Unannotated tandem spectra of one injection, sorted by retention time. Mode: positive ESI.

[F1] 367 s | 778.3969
| m/z | rel. int. |
|---|---|
| 152.0710 | 110 |
| 220.0352 | 214 |
| 268.0543 | 82 |
| 286.0714 | 66 |
| 313.2338 | 45 |
| 313.2724 | 999 |
| 314.2791 | 289 |
| 315.2758 | 46 |
| 367.2368 | 45 |
| 532.3011 | 174 |

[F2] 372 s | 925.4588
| m/z | rel. int. |
|---|---|
| 152.0708 | 337 |
| 276.0592 | 56 |
| 294.0687 | 85 |
| 438.2969 | 192 |
| 516.3078 | 999 |
| 517.3106 | 321 |
| 518.3221 | 70 |
| 546.3207 | 177 |
| 547.3234 | 69 |
| 564.3301 | 216 |

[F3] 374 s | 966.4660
| m/z | rel. int. |
|---|---|
| 339.2909 | 353 |
| 480.3040 | 237 |
| 494.3245 | 372 |
| 516.3101 | 513 |
| 558.3195 | 999 |
| 559.3209 | 339 |
| 588.3315 | 291 |
| 589.3218 | 143 |
| 768.3879 | 141 |
| 966.4642 | 151 |

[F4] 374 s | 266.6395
| m/z | rel. int. |
|---|---|
| 104.1052 | 363 |
| 112.9920 | 264 |
| 154.9408 | 351 |
| 162.9436 | 255 |
| 180.9578 | 207 |
| 181.0213 | 152 |
| 184.0730 | 999 |
| 198.9693 | 403 |
| 216.9797 | 504 |
| 228.9799 | 213 |

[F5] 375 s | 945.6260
| m/z | rel. int. |
|---|---|
| 104.1060 | 252 |
| 184.0735 | 155 |
| 452.3139 | 959 |
| 453.3151 | 231 |
| 454.3237 | 61 |
| 494.3222 | 999 |
| 495.3244 | 247 |
| 496.3239 | 56 |
| 516.3102 | 150 |
| 945.6248 | 234 |

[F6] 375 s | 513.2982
| m/z | rel. int. |
|---|---|
| 104.1069 | 550 |
| 146.9804 | 117 |
| 184.0746 | 51 |
| 311.2545 | 82 |
| 413.2057 | 30 |
| 429.3522 | 25 |
| 457.2312 | 999 |
| 458.2348 | 132 |
| 460.2154 | 27 |
| 476.3266 | 37 |

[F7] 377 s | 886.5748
| m/z | rel. int. |
|---|---|
| 104.1072 | 191 |
| 106.0748 | 56 |
| 211.1756 | 57 |
| 235.1554 | 53 |
| 457.2192 | 158 |
| 458.2198 | 55 |
| 495.3122 | 74 |
| 500.2424 | 53 |
| 516.3063 | 999 |
| 517.3062 | 183 |

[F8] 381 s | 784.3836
| m/z | rel. int. |
|---|---|
| 104.1075 | 112 |
| 184.0730 | 999 |
| 390.1385 | 239 |
| 408.1516 | 137 |
| 445.2370 | 77 |
| 516.3183 | 78 |
| 542.3204 | 213 |
| 543.3161 | 105 |
| 586.3167 | 96 |
| 784.3881 | 330 |

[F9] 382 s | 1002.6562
| m/z | rel. int. |
|---|---|
| 104.1068 | 79 |
| 184.0730 | 999 |
| 185.0775 | 133 |
| 478.2991 | 135 |
| 482.3235 | 425 |
| 483.3265 | 134 |
| 520.3390 | 638 |
| 521.3428 | 375 |
| 522.3398 | 135 |
| 526.2957 | 174 |

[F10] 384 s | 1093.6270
| m/z | rel. int. |
|---|---|
| 184.0737 | 117 |
| 482.3222 | 139 |
| 520.3332 | 107 |
| 532.2994 | 128 |
| 580.3209 | 184 |
| 598.3340 | 185 |
| 599.3326 | 84 |
| 616.3425 | 999 |
| 617.3491 | 223 |
| 618.3468 | 104 |

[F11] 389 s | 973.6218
| m/z | rel. int. |
|---|---|
| 104.1092 | 46 |
| 184.0722 | 106 |
| 502.3238 | 22 |
| 520.3393 | 999 |
| 521.3422 | 303 |
| 522.3480 | 63 |
| 542.3207 | 28 |

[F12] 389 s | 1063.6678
| m/z | rel. int. |
|---|---|
| 104.1070 | 568 |
| 184.0689 | 142 |
| 520.3401 | 740 |
| 521.3484 | 229 |
| 542.3238 | 999 |
| 543.3172 | 247 |
| 544.3393 | 659 |
| 545.3434 | 194 |
| 1061.6749 | 182 |
| 1063.6627 | 230 |

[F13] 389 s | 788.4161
| m/z | rel. int. |
|---|---|
| 122.0572 | 174 |
| 140.0697 | 170 |
| 152.0722 | 174 |
| 184.0717 | 130 |
| 276.0661 | 247 |
| 464.3065 | 136 |
| 542.3231 | 999 |
| 543.3304 | 307 |
| 544.3301 | 145 |
| 572.3400 | 199 |

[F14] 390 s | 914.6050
| m/z | rel. int. |
|---|---|
| 86.0973 | 48 |
| 104.1064 | 312 |
| 105.1072 | 36 |
| 120.0827 | 33 |
| 483.2516 | 268 |
| 484.2490 | 69 |
| 542.2477 | 37 |
| 542.3217 | 999 |
| 543.3259 | 211 |
| 544.3333 | 64 |

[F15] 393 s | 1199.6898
| m/z | rel. int. |
|---|---|
| 206.1017 | 53 |
| 496.3437 | 47 |
| 516.3096 | 248 |
| 564.3379 | 122 |
| 565.3253 | 98 |
| 582.3408 | 124 |
| 583.3340 | 46 |
| 600.3547 | 999 |
| 601.3537 | 278 |
| 602.3798 | 65 |

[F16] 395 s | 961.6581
| m/z | rel. int. |
|---|---|
| 184.0725 | 675 |
| 313.2735 | 536 |
| 314.2758 | 157 |
| 436.2843 | 176 |
| 454.2924 | 999 |
| 455.2948 | 136 |
| 466.3268 | 396 |
| 496.3354 | 450 |
| 497.3402 | 125 |
| 518.3271 | 140 |

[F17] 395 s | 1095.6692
| m/z | rel. int. |
|---|---|
| 184.0730 | 701 |
| 454.2858 | 189 |
| 496.3409 | 999 |
| 497.3331 | 338 |
| 558.3137 | 127 |
| 559.3312 | 106 |
| 624.3468 | 280 |
| 625.3428 | 100 |
| 642.3607 | 926 |
| 643.3578 | 272 |

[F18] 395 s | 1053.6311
| m/z | rel. int. |
|---|---|
| 313.2739 | 313 |
| 436.2823 | 192 |
| 454.2930 | 999 |
| 455.2962 | 272 |
| 516.3060 | 625 |
| 517.3098 | 160 |
| 564.3240 | 273 |
| 582.3403 | 189 |
| 600.3483 | 751 |
| 601.3491 | 225 |

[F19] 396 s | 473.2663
| m/z | rel. int. |
|---|---|
| 120.9639 | 83 |
| 146.0005 | 68 |
| 195.0046 | 85 |
| 313.2758 | 244 |
| 314.2736 | 41 |
| 364.9713 | 58 |
| 415.2297 | 143 |
| 433.2326 | 999 |
| 449.1978 | 110 |
| 467.2149 | 52 |

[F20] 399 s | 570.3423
| m/z | rel. int. |
|---|---|
| 104.1099 | 188 |
| 122.0591 | 779 |
| 140.0689 | 550 |
| 158.0802 | 999 |
| 176.0899 | 756 |
| 184.0719 | 698 |
| 220.0360 | 500 |
| 276.0608 | 420 |
| 313.2745 | 201 |
| 516.3055 | 265 |

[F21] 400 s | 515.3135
| m/z | rel. int. |
|---|---|
| 86.0947 | 21 |
| 104.1064 | 563 |
| 146.9803 | 82 |
| 240.0976 | 21 |
| 313.2747 | 95 |
| 459.2466 | 999 |
| 460.2474 | 49 |
| 478.2565 | 22 |
| 478.3288 | 75 |
| 515.3114 | 24 |

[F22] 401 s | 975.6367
| m/z | rel. int. |
|---|---|
| 104.1061 | 53 |
| 184.0713 | 137 |
| 437.3332 | 25 |
| 496.3376 | 999 |
| 497.3422 | 132 |
| 498.3493 | 33 |

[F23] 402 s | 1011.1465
| m/z | rel. int. |
|---|---|
| 104.1067 | 228 |
| 459.2494 | 35 |
| 496.3355 | 999 |
| 497.3388 | 222 |
| 498.3424 | 39 |
| 518.3204 | 895 |
| 519.3208 | 192 |
| 520.3314 | 31 |
| 991.6693 | 29 |
| 1011.1448 | 105 |

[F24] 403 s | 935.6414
| m/z | rel. int. |
|---|---|
| 104.1062 | 87 |
| 184.0732 | 108 |
| 478.3260 | 43 |
| 496.3387 | 999 |
| 497.3420 | 260 |
| 498.3412 | 33 |

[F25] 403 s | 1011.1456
| m/z | rel. int. |
|---|---|
| 104.1073 | 206 |
| 480.3004 | 90 |
| 496.3376 | 999 |
| 497.3459 | 388 |
| 498.3439 | 69 |
| 518.3196 | 847 |
| 519.3279 | 228 |
| 522.3580 | 105 |
| 544.3336 | 54 |
| 599.4356 | 55 |

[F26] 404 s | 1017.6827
| m/z | rel. int. |
|---|---|
| 104.1061 | 80 |
| 184.0732 | 754 |
| 185.0781 | 46 |
| 496.3390 | 999 |
| 497.3439 | 220 |
| 518.3157 | 48 |
| 522.3550 | 919 |
| 523.3580 | 265 |
| 524.3593 | 58 |
| 1017.6864 | 407 |

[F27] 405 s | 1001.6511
| m/z | rel. int. |
|---|---|
| 184.0724 | 607 |
| 185.0768 | 33 |
| 339.2846 | 28 |
| 480.3034 | 81 |
| 504.3445 | 33 |
| 518.3193 | 61 |
| 520.3388 | 26 |
| 522.3531 | 999 |
| 523.3568 | 239 |
| 524.3594 | 50 |

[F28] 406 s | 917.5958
| m/z | rel. int. |
|---|---|
| 339.2884 | 417 |
| 340.2901 | 96 |
| 419.2529 | 50 |
| 438.2965 | 546 |
| 439.3003 | 131 |
| 462.2958 | 215 |
| 463.2998 | 64 |
| 480.3075 | 999 |
| 481.3105 | 227 |
| 482.3151 | 65 |

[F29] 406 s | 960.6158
| m/z | rel. int. |
|---|---|
| 184.0730 | 999 |
| 185.0772 | 61 |
| 339.2835 | 93 |
| 438.2951 | 146 |
| 439.2954 | 49 |
| 480.3035 | 219 |
| 520.3307 | 61 |
| 522.3524 | 761 |
| 523.3564 | 183 |
| 524.3630 | 44 |

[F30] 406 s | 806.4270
| m/z | rel. int. |
|---|---|
| 155.0121 | 68 |
| 266.2835 | 256 |
| 284.2924 | 267 |
| 341.3036 | 305 |
| 342.3070 | 59 |
| 420.2822 | 168 |
| 438.2965 | 999 |
| 439.2995 | 152 |
| 560.3307 | 416 |
| 561.3312 | 123 |

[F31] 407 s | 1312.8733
| m/z | rel. int. |
|---|---|
| 438.2983 | 999 |
| 439.3008 | 216 |
| 440.3033 | 41 |
| 875.5904 | 658 |
| 876.5939 | 308 |
| 877.5938 | 87 |

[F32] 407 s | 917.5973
| m/z | rel. int. |
|---|---|
| 266.2852 | 134 |
| 284.2939 | 112 |
| 339.2909 | 393 |
| 340.2915 | 144 |
| 420.2866 | 129 |
| 438.2987 | 999 |
| 439.2993 | 108 |
| 462.2995 | 126 |
| 480.3084 | 675 |
| 481.3147 | 181 |

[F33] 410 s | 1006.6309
| m/z | rel. int. |
|---|---|
| 104.1067 | 66 |
| 184.0722 | 74 |
| 482.3594 | 259 |
| 483.3653 | 71 |
| 522.3536 | 999 |
| 523.3575 | 295 |
| 524.3591 | 59 |
| 1003.7125 | 46 |
| 1004.7127 | 32 |

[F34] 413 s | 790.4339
| m/z | rel. int. |
|---|---|
| 140.0714 | 79 |
| 152.0659 | 250 |
| 170.0835 | 83 |
| 188.0908 | 104 |
| 220.0375 | 104 |
| 294.0789 | 113 |
| 544.3391 | 999 |
| 545.3427 | 370 |
| 574.3477 | 161 |
| 592.3669 | 125 |

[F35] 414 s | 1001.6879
| m/z | rel. int. |
|---|---|
| 104.1066 | 163 |
| 184.0728 | 70 |
| 480.3422 | 999 |
| 481.3460 | 257 |
| 482.3528 | 102 |
| 518.3177 | 47 |
| 522.3522 | 927 |
| 523.3568 | 200 |
| 524.3563 | 47 |
| 1001.6870 | 235 |

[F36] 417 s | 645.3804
| m/z | rel. int. |
|---|---|
| 122.0602 | 93 |
| 152.0697 | 222 |
| 188.0915 | 436 |
| 206.1030 | 122 |
| 220.0367 | 97 |
| 294.0730 | 94 |
| 341.3045 | 999 |
| 342.3065 | 260 |
| 542.3225 | 105 |
| 560.3342 | 205 |

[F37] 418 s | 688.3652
| m/z | rel. int. |
|---|---|
| 122.0629 | 102 |
| 150.0550 | 96 |
| 166.0499 | 746 |
| 167.0527 | 75 |
| 168.0644 | 92 |
| 196.0592 | 422 |
| 214.0715 | 999 |
| 232.0808 | 261 |
| 341.3041 | 722 |
| 342.3018 | 104 |

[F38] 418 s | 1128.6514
| m/z | rel. int. |
|---|---|
| 480.3415 | 277 |
| 481.3466 | 156 |
| 482.3537 | 178 |
| 560.3304 | 266 |
| 608.3557 | 218 |
| 609.3572 | 74 |
| 626.3682 | 166 |
| 627.3768 | 73 |
| 644.3738 | 999 |
| 645.3752 | 259 |

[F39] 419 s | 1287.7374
| m/z | rel. int. |
|---|---|
| 359.1801 | 45 |
| 496.3466 | 73 |
| 518.3180 | 62 |
| 545.3397 | 46 |
| 560.3254 | 59 |
| 626.3523 | 110 |
| 644.2327 | 57 |
| 644.3747 | 999 |
| 645.3822 | 191 |
| 646.3871 | 94 |

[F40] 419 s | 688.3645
| m/z | rel. int. |
|---|---|
| 122.0599 | 69 |
| 150.0553 | 82 |
| 166.0490 | 999 |
| 170.0817 | 70 |
| 184.0584 | 94 |
| 196.0599 | 521 |
| 214.0709 | 786 |
| 232.0828 | 227 |
| 341.3043 | 607 |
| 342.3082 | 228 |

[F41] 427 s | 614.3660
| m/z | rel. int. |
|---|---|
| 122.0599 | 105 |
| 140.0713 | 225 |
| 158.0819 | 320 |
| 176.0921 | 235 |
| 220.0374 | 148 |
| 221.0387 | 51 |
| 294.0746 | 81 |
| 341.3036 | 999 |
| 342.3096 | 253 |
| 560.3269 | 66 |

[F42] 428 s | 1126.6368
| m/z | rel. int. |
|---|---|
| 106.0504 | 146 |
| 341.3056 | 443 |
| 342.3082 | 155 |
| 421.2732 | 161 |
| 422.2728 | 48 |
| 508.3021 | 310 |
| 509.3062 | 77 |
| 526.3129 | 999 |
| 527.3157 | 275 |
| 528.3178 | 51 |

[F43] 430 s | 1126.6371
| m/z | rel. int. |
|---|---|
| 106.0506 | 129 |
| 341.3055 | 519 |
| 342.3109 | 135 |
| 421.2717 | 216 |
| 422.2738 | 53 |
| 508.3024 | 227 |
| 509.3070 | 75 |
| 526.3134 | 999 |
| 527.3185 | 248 |
| 528.3140 | 48 |

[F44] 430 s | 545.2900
| m/z | rel. int. |
|---|---|
| 104.1055 | 252 |
| 106.0500 | 147 |
| 184.0732 | 859 |
| 207.9999 | 520 |
| 341.3059 | 928 |
| 443.2531 | 254 |
| 461.2653 | 999 |
| 477.2296 | 516 |
| 495.2398 | 181 |
| 534.2469 | 233 |

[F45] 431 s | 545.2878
| m/z | rel. int. |
|---|---|
| 104.1078 | 97 |
| 184.0740 | 335 |
| 207.9977 | 492 |
| 341.3068 | 657 |
| 342.3096 | 143 |
| 443.2538 | 248 |
| 461.2620 | 999 |
| 477.2236 | 252 |
| 495.2392 | 144 |
| 534.2525 | 125 |

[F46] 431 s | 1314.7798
| m/z | rel. int. |
|---|---|
| 482.3264 | 70 |
| 497.3290 | 40 |
| 508.3156 | 56 |
| 526.2682 | 85 |
| 526.3111 | 999 |
| 527.3218 | 214 |
| 536.3684 | 52 |
| 1051.6140 | 274 |
| 1052.6265 | 168 |
| 1053.6362 | 39 |

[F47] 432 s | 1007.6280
| m/z | rel. int. |
|---|---|
| 216.0604 | 26 |
| 341.3050 | 335 |
| 342.3079 | 80 |
| 421.2714 | 48 |
| 464.3122 | 162 |
| 465.3179 | 55 |
| 482.3245 | 999 |
| 483.3290 | 235 |
| 484.3293 | 49 |
| 526.3116 | 50 |

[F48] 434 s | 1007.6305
| m/z | rel. int. |
|---|---|
| 341.3052 | 297 |
| 342.3087 | 80 |
| 421.2700 | 46 |
| 464.3144 | 190 |
| 465.3194 | 48 |
| 482.3249 | 999 |
| 483.3276 | 249 |
| 484.3320 | 46 |
| 524.3701 | 27 |
| 526.3130 | 54 |

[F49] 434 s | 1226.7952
| m/z | rel. int. |
|---|---|
| 464.3085 | 80 |
| 482.3208 | 999 |
| 483.3286 | 279 |
| 484.3303 | 76 |
| 526.3134 | 45 |
| 628.3789 | 42 |
| 963.6470 | 197 |
| 964.5504 | 39 |
| 964.6460 | 150 |
| 1007.6342 | 62 |

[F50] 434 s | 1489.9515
| m/z | rel. int. |
|---|---|
| 482.3280 | 999 |
| 483.3286 | 366 |
| 524.3740 | 208 |
| 963.6462 | 974 |
| 964.6438 | 647 |
| 965.6508 | 216 |
| 1007.6453 | 569 |
| 1008.6464 | 251 |
| 1009.6107 | 104 |
| 1009.6673 | 106 |

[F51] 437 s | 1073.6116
| m/z | rel. int. |
|---|---|
| 155.0091 | 42 |
| 184.0736 | 80 |
| 461.2649 | 58 |
| 526.3280 | 53 |
| 546.3549 | 235 |
| 547.3590 | 48 |
| 548.2993 | 999 |
| 549.2983 | 216 |
| 550.2963 | 65 |
| 570.2872 | 35 |

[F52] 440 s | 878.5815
| m/z | rel. int. |
|---|---|
| 106.0501 | 137 |
| 155.0120 | 79 |
| 341.3073 | 999 |
| 342.3110 | 207 |
| 354.3044 | 80 |
| 421.2745 | 353 |
| 422.2796 | 69 |
| 508.3089 | 219 |
| 526.3182 | 414 |
| 527.3242 | 100 |

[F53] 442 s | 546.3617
| m/z | rel. int. |
|---|---|
| 86.0975 | 67 |
| 104.1083 | 572 |
| 146.9845 | 355 |
| 184.0775 | 55 |
| 341.3103 | 253 |
| 342.3124 | 57 |
| 487.2868 | 999 |
| 488.2911 | 262 |
| 489.2953 | 44 |
| 546.3630 | 75 |

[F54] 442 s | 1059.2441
| m/z | rel. int. |
|---|---|
| 104.1096 | 138 |
| 524.3790 | 999 |
| 525.3808 | 335 |
| 526.3862 | 62 |
| 546.3629 | 503 |
| 547.3600 | 89 |
| 548.3638 | 39 |
| 1047.7397 | 472 |
| 1048.7705 | 256 |
| 1049.7625 | 112 |

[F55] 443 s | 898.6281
| m/z | rel. int. |
|---|---|
| 104.1084 | 107 |
| 487.2873 | 146 |
| 488.2932 | 35 |
| 546.3616 | 999 |
| 547.3651 | 284 |
| 548.3674 | 49 |

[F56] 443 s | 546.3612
| m/z | rel. int. |
|---|---|
| 104.1086 | 456 |
| 146.9842 | 293 |
| 184.0745 | 34 |
| 341.3096 | 232 |
| 342.3129 | 59 |
| 443.2587 | 38 |
| 487.2862 | 999 |
| 488.2905 | 254 |
| 489.2918 | 38 |
| 546.3571 | 107 |

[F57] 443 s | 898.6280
| m/z | rel. int. |
|---|---|
| 104.1088 | 113 |
| 372.2477 | 21 |
| 487.2874 | 156 |
| 488.2925 | 37 |
| 546.3619 | 999 |
| 547.3649 | 281 |
| 548.3716 | 49 |

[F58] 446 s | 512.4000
| m/z | rel. int. |
|---|---|
| 102.0921 | 276 |
| 123.1169 | 174 |
| 255.2364 | 635 |
| 256.2372 | 210 |
| 312.2578 | 79 |
| 312.2933 | 999 |
| 313.2957 | 173 |
| 338.3111 | 80 |
| 341.3025 | 58 |
| 512.4007 | 94 |

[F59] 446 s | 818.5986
| m/z | rel. int. |
|---|---|
| 184.0749 | 52 |
| 198.0543 | 68 |
| 294.3190 | 337 |
| 295.3221 | 51 |
| 312.3314 | 150 |
| 313.3361 | 68 |
| 448.3265 | 111 |
| 466.3353 | 999 |
| 467.3408 | 233 |
| 468.3425 | 55 |

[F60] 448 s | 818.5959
| m/z | rel. int. |
|---|---|
| 184.0764 | 103 |
| 294.3159 | 215 |
| 295.3172 | 48 |
| 312.3269 | 207 |
| 448.3320 | 185 |
| 466.1915 | 43 |
| 466.3326 | 999 |
| 467.3349 | 290 |
| 468.3382 | 75 |
| 518.3192 | 111 |

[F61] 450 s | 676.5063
| m/z | rel. int. |
|---|---|
| 348.2446 | 124 |
| 348.7465 | 49 |
| 351.2520 | 999 |
| 352.2551 | 126 |

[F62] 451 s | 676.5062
| m/z | rel. int. |
|---|---|
| 348.2441 | 100 |
| 348.7464 | 44 |
| 351.2517 | 999 |
| 352.2547 | 111 |

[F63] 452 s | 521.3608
| m/z | rel. int. |
|---|---|
| 104.1068 | 177 |
| 184.0735 | 999 |
| 185.0779 | 27 |
| 219.2117 | 28 |
| 237.2222 | 59 |
| 241.0209 | 36 |
| 258.1106 | 26 |
| 311.2563 | 25 |
| 385.1893 | 79 |
| 506.3629 | 44 |

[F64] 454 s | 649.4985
| m/z | rel. int. |
|---|---|
| 143.0884 | 38 |
| 184.0745 | 43 |
| 261.2104 | 38 |
| 293.0934 | 36 |
| 319.2238 | 133 |
| 320.2255 | 37 |
| 321.2393 | 999 |
| 322.2433 | 113 |
| 323.2263 | 43 |
| 351.2455 | 176 |

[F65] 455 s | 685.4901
| m/z | rel. int. |
|---|---|
| 237.2209 | 677 |
| 311.2571 | 321 |
| 329.2664 | 253 |
| 351.2490 | 591 |
| 352.2536 | 999 |
| 353.2568 | 931 |
| 354.2600 | 293 |
| 383.1862 | 388 |
| 385.1902 | 489 |
| 387.1819 | 188 |

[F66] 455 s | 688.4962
| m/z | rel. int. |
|---|---|
| 219.2098 | 223 |
| 237.2205 | 999 |
| 238.2249 | 281 |
| 311.2548 | 365 |
| 329.2643 | 203 |
| 383.1841 | 236 |
| 385.1878 | 789 |
| 386.1927 | 305 |
| 387.1815 | 467 |
| 391.1821 | 224 |

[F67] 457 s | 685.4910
| m/z | rel. int. |
|---|---|
| 237.2204 | 547 |
| 311.2582 | 267 |
| 329.2704 | 183 |
| 351.2519 | 388 |
| 352.2527 | 999 |
| 353.2567 | 810 |
| 354.2606 | 431 |
| 383.1861 | 299 |
| 385.1858 | 417 |
| 387.1832 | 213 |

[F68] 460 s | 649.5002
| m/z | rel. int. |
|---|---|
| 184.0702 | 40 |
| 219.1783 | 21 |
| 321.2391 | 999 |
| 322.2416 | 236 |
| 337.2041 | 29 |
| 351.2518 | 135 |
| 352.2458 | 34 |

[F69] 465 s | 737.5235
| m/z | rel. int. |
|---|---|
| 263.2359 | 482 |
| 337.2740 | 353 |
| 377.2652 | 524 |
| 378.2682 | 999 |
| 379.2730 | 875 |
| 380.2730 | 289 |
| 383.2428 | 657 |
| 383.7467 | 268 |
| 384.2437 | 298 |
| 409.2034 | 281 |

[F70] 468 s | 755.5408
| m/z | rel. int. |
|---|---|
| 184.0730 | 303 |
| 377.2662 | 313 |
| 378.2725 | 59 |
| 401.2654 | 999 |
| 402.2685 | 231 |
| 403.2697 | 39 |

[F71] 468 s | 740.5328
| m/z | rel. int. |
|---|---|
| 184.0724 | 158 |
| 245.2255 | 504 |
| 263.2372 | 999 |
| 264.2397 | 202 |
| 337.2714 | 469 |
| 383.2430 | 165 |
| 409.2012 | 160 |
| 411.2022 | 571 |
| 412.2084 | 155 |
| 413.2012 | 326 |

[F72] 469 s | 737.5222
| m/z | rel. int. |
|---|---|
| 245.2253 | 442 |
| 263.2357 | 894 |
| 337.2740 | 352 |
| 377.2661 | 580 |
| 378.2696 | 999 |
| 379.2716 | 776 |
| 380.2772 | 366 |
| 409.2048 | 322 |
| 411.2031 | 534 |
| 413.2011 | 187 |

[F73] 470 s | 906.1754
| m/z | rel. int. |
|---|---|
| 374.2579 | 999 |
| 374.7577 | 572 |
| 375.2618 | 160 |
| 375.7518 | 32 |
| 376.2579 | 37 |
| 376.7577 | 27 |
| 551.3967 | 620 |
| 551.8997 | 418 |
| 552.4030 | 179 |
| 552.9013 | 64 |

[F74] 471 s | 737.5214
| m/z | rel. int. |
|---|---|
| 245.2254 | 242 |
| 263.2359 | 671 |
| 264.2376 | 178 |
| 337.2723 | 248 |
| 377.2658 | 436 |
| 378.2691 | 999 |
| 379.2696 | 618 |
| 409.2025 | 227 |
| 411.2021 | 423 |
| 413.1989 | 180 |

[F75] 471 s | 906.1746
| m/z | rel. int. |
|---|---|
| 374.2574 | 999 |
| 374.7589 | 378 |
| 375.2626 | 120 |
| 377.2639 | 46 |
| 551.3973 | 685 |
| 551.9002 | 437 |
| 552.4069 | 177 |
| 552.9079 | 66 |
| 553.8925 | 40 |
| 554.3408 | 44 |

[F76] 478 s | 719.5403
| m/z | rel. int. |
|---|---|
| 184.0726 | 130 |
| 306.2772 | 23 |
| 365.2652 | 414 |
| 366.2683 | 69 |
| 377.2662 | 999 |
| 378.2680 | 221 |
| 379.2715 | 20 |

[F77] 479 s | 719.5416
| m/z | rel. int. |
|---|---|
| 184.0724 | 163 |
| 365.2668 | 353 |
| 366.2682 | 73 |
| 377.2661 | 999 |
| 378.2688 | 225 |
| 379.2732 | 42 |

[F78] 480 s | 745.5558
| m/z | rel. int. |
|---|---|
| 121.1004 | 46 |
| 184.0727 | 860 |
| 185.0748 | 81 |
| 306.2794 | 47 |
| 365.2652 | 378 |
| 393.2277 | 60 |
| 403.2356 | 111 |
| 403.2833 | 999 |
| 404.2874 | 234 |
| 434.2475 | 48 |

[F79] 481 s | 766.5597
| m/z | rel. int. |
|---|---|
| 125.0339 | 61 |
| 142.0247 | 57 |
| 184.0744 | 999 |
| 185.0707 | 88 |
| 198.0470 | 87 |
| 216.0634 | 290 |
| 284.2897 | 92 |
| 427.2853 | 70 |
| 438.2959 | 162 |
| 439.3109 | 112 |

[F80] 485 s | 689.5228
| m/z | rel. int. |
|---|---|
| 184.0731 | 236 |
| 239.2363 | 359 |
| 353.2658 | 650 |
| 354.2697 | 914 |
| 355.2712 | 999 |
| 356.2742 | 404 |
| 359.2410 | 557 |
| 359.7447 | 347 |
| 360.2414 | 344 |
| 479.2499 | 307 |

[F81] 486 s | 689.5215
| m/z | rel. int. |
|---|---|
| 184.0707 | 279 |
| 239.2356 | 416 |
| 353.2663 | 653 |
| 354.2692 | 999 |
| 355.2718 | 890 |
| 356.2748 | 444 |
| 359.2446 | 691 |
| 359.7472 | 191 |
| 360.2455 | 297 |
| 479.2484 | 307 |

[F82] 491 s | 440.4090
| m/z | rel. int. |
|---|---|
| 95.0865 | 116 |
| 98.9840 | 134 |
| 102.0924 | 224 |
| 266.2813 | 133 |
| 283.2656 | 999 |
| 284.2754 | 241 |
| 300.2903 | 129 |
| 340.3242 | 957 |
| 341.3273 | 264 |
| 440.4101 | 405 |

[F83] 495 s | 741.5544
| m/z | rel. int. |
|---|---|
| 184.0712 | 134 |
| 265.2523 | 361 |
| 379.2829 | 732 |
| 380.2853 | 999 |
| 381.2865 | 869 |
| 382.2910 | 382 |
| 385.2583 | 584 |
| 385.7586 | 279 |
| 386.2621 | 291 |
| 413.2150 | 231 |

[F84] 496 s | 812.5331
| m/z | rel. int. |
|---|---|
| 135.1167 | 95 |
| 184.0732 | 999 |
| 185.0766 | 194 |
| 265.2496 | 125 |
| 339.2843 | 276 |
| 401.2862 | 56 |
| 410.2166 | 51 |
| 413.2142 | 89 |
| 417.2180 | 64 |
| 417.3198 | 51 |

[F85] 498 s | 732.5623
| m/z | rel. int. |
|---|---|
| 377.2657 | 129 |
| 378.2693 | 27 |
| 379.2812 | 999 |
| 380.2841 | 125 |

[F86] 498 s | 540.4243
| m/z | rel. int. |
|---|---|
| 81.0685 | 70 |
| 102.0922 | 234 |
| 123.1162 | 170 |
| 283.2640 | 724 |
| 284.2620 | 167 |
| 300.2878 | 82 |
| 340.3188 | 999 |
| 341.3223 | 335 |
| 366.3439 | 106 |
| 540.4168 | 130 |

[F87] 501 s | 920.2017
| m/z | rel. int. |
|---|---|
| 265.2506 | 410 |
| 357.2997 | 656 |
| 385.2613 | 999 |
| 385.7642 | 440 |
| 386.2592 | 406 |
| 386.7604 | 302 |
| 413.2188 | 462 |
| 563.4077 | 569 |
| 563.9075 | 322 |
| 564.4069 | 339 |

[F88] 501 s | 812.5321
| m/z | rel. int. |
|---|---|
| 184.0733 | 999 |
| 265.2493 | 146 |
| 339.2875 | 203 |
| 351.1990 | 102 |
| 357.3048 | 147 |
| 363.1617 | 82 |
| 363.1827 | 102 |
| 365.1807 | 136 |
| 379.1511 | 128 |
| 399.1766 | 98 |

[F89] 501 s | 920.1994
| m/z | rel. int. |
|---|---|
| 265.2539 | 360 |
| 339.2885 | 479 |
| 357.2990 | 779 |
| 385.2605 | 999 |
| 385.7618 | 405 |
| 386.2576 | 487 |
| 413.2201 | 534 |
| 563.4073 | 488 |
| 563.9089 | 492 |
| 564.4072 | 297 |

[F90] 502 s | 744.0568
| m/z | rel. int. |
|---|---|
| 184.0732 | 999 |
| 247.2422 | 266 |
| 265.2526 | 618 |
| 266.2578 | 184 |
| 339.2870 | 386 |
| 357.2932 | 189 |
| 385.2566 | 223 |
| 413.2180 | 833 |
| 414.2238 | 238 |
| 415.2180 | 402 |

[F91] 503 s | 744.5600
| m/z | rel. int. |
|---|---|
| 121.1020 | 100 |
| 184.0722 | 999 |
| 247.2456 | 94 |
| 265.2512 | 180 |
| 306.2811 | 181 |
| 339.2902 | 197 |
| 413.2199 | 384 |
| 415.2137 | 216 |
| 742.5440 | 92 |
| 744.5638 | 228 |

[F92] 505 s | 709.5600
| m/z | rel. int. |
|---|---|
| 184.0710 | 180 |
| 185.0724 | 60 |
| 186.0764 | 105 |
| 265.2541 | 89 |
| 351.2480 | 231 |
| 353.2668 | 376 |
| 354.2668 | 80 |
| 377.2615 | 101 |
| 379.2802 | 999 |
| 380.2864 | 314 |

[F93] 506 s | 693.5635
| m/z | rel. int. |
|---|---|
| 184.0740 | 249 |
| 185.0813 | 68 |
| 285.2931 | 49 |
| 337.2707 | 999 |
| 338.2736 | 168 |
| 377.2630 | 180 |
| 379.2821 | 561 |
| 380.2827 | 185 |
| 381.2808 | 49 |
| 449.8755 | 48 |

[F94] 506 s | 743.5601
| m/z | rel. int. |
|---|---|
| 184.0734 | 999 |
| 185.0776 | 99 |
| 265.2490 | 81 |
| 308.2914 | 67 |
| 379.2855 | 47 |
| 389.2835 | 48 |
| 413.2180 | 83 |
| 740.5464 | 50 |
| 741.5405 | 79 |
| 743.5652 | 291 |

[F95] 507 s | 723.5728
| m/z | rel. int. |
|---|---|
| 184.0708 | 453 |
| 185.0771 | 97 |
| 361.2704 | 41 |
| 367.2838 | 214 |
| 368.2822 | 47 |
| 377.2603 | 87 |
| 378.2686 | 58 |
| 379.2812 | 999 |
| 380.2813 | 276 |
| 381.2830 | 48 |

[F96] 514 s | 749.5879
| m/z | rel. int. |
|---|---|
| 184.0719 | 168 |
| 252.1345 | 33 |
| 339.2890 | 32 |
| 377.2688 | 370 |
| 378.2659 | 58 |
| 379.2815 | 999 |
| 380.2843 | 268 |
| 392.3141 | 38 |
| 393.2957 | 653 |
| 394.3018 | 183 |

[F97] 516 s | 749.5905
| m/z | rel. int. |
|---|---|
| 184.0705 | 228 |
| 208.9816 | 41 |
| 377.2652 | 745 |
| 378.2713 | 124 |
| 379.2784 | 999 |
| 380.2783 | 145 |
| 392.3093 | 110 |
| 393.2944 | 555 |
| 394.2961 | 165 |
| 746.5025 | 44 |

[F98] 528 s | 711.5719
| m/z | rel. int. |
|---|---|
| 351.2492 | 272 |
| 352.2535 | 43 |
| 353.2053 | 42 |
| 353.2632 | 999 |
| 354.2673 | 253 |
| 355.2658 | 63 |
| 379.2755 | 164 |
| 380.2854 | 41 |
| 381.2967 | 466 |
| 382.2990 | 108 |

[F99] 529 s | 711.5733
| m/z | rel. int. |
|---|---|
| 184.0728 | 30 |
| 351.2500 | 300 |
| 352.2545 | 109 |
| 353.2650 | 999 |
| 354.2664 | 220 |
| 355.2697 | 35 |
| 379.2840 | 237 |
| 380.2802 | 49 |
| 381.2971 | 396 |
| 382.3039 | 68 |

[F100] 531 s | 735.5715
| m/z | rel. int. |
|---|---|
| 184.0736 | 344 |
| 185.0778 | 52 |
| 377.2655 | 834 |
| 378.2695 | 158 |
| 379.1809 | 23 |
| 379.2811 | 999 |
| 380.2864 | 191 |
| 381.2964 | 99 |
| 382.2950 | 20 |

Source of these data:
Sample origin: Mus musculus
Instrument: maXis
Study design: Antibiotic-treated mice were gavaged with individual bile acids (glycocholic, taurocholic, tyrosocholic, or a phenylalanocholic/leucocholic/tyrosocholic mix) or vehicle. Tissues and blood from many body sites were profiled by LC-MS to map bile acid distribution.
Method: C18 reverse phase, ESI positive, maXis Impact HD
Material: stomach
Extract: methanol-water (7:3)
Treatment: gavage of Taurocholic acid
Background: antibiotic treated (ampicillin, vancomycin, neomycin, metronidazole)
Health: healthy
Study: Antibiotic Mice All Tissue
Repository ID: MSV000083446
